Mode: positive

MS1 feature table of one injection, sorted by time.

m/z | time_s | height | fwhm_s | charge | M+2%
454.382 | 735 | 7.6e1 | 15 | - | -
401.296 | 735 | 4.5e1 | 8 | - | -
529.431 | 735 | 3.9e1 | 3 | - | -
335.286 | 736 | 7.8e1 | 20 | - | -
423.340 | 736 | 5.3e1 | 31 | - | -
410.354 | 736 | 8.3e1 | 38 | 1 | -
182.976 | 736 | 7.9e1 | 4 | - | -
379.311 | 736 | 7.3e1 | 31 | - | -
380.332 | 736 | 5.5e1 | 10 | - | -
396.342 | 737 | 8.5e1 | 27 | - | -
335.282 | 737 | 7.0e1 | 5 | - | -
115.969 | 737 | 3.7e1 | 62 | - | -
141.002 | 738 | 4.2e1 | 21 | - | -
154.994 | 738 | 4.0e1 | 6 | - | -
542.440 | 739 | 4.1e1 | 5 | - | -
223.996 | 741 | 4.4e1 | 17 | - | -
130.014 | 742 | 4.7e1 | 26 | - | -
379.308 | 742 | 4.3e1 | 5 | - | -
485.399 | 743 | 3.7e1 | 8 | - | -
542.437 | 744 | 4.0e1 | 10 | - | -
440.364 | 745 | 7.4e1 | 35 | - | -
410.357 | 745 | 6.1e1 | 9 | - | -
572.445 | 745 | 4.0e1 | 6 | - | -
279.164 | 746 | 3.8e1 | 5 | - | -
149.960 | 746 | 4.3e1 | 14 | - | -
440.359 | 749 | 7.8e1 | 5 | - | -
600.469 | 750 | 4.2e1 | 12 | - | -
130.014 | 751 | 4.4e1 | 46 | - | -
154.988 | 751 | 6.1e1 | 16 | - | -
141.965 | 752 | 8.8e1 | 11 | - | -
335.286 | 752 | 3.8e1 | 8 | - | -
205.093 | 752 | 3.7e1 | 12 | - | -
512.418 | 753 | 5.5e1 | 17 | - | -
111.526 | 753 | 5.0e1 | 7 | - | -
149.957 | 753 | 4.9e1 | 7 | - | -
366.325 | 754 | 5.1e1 | 16 | - | -
143.965 | 754 | 4.1e1 | 13 | - | -
484.391 | 755 | 7.5e1 | 7 | - | -
223.991 | 755 | 6.2e1 | 6 | - | -
468.389 | 755 | 4.2e1 | 7 | - | -
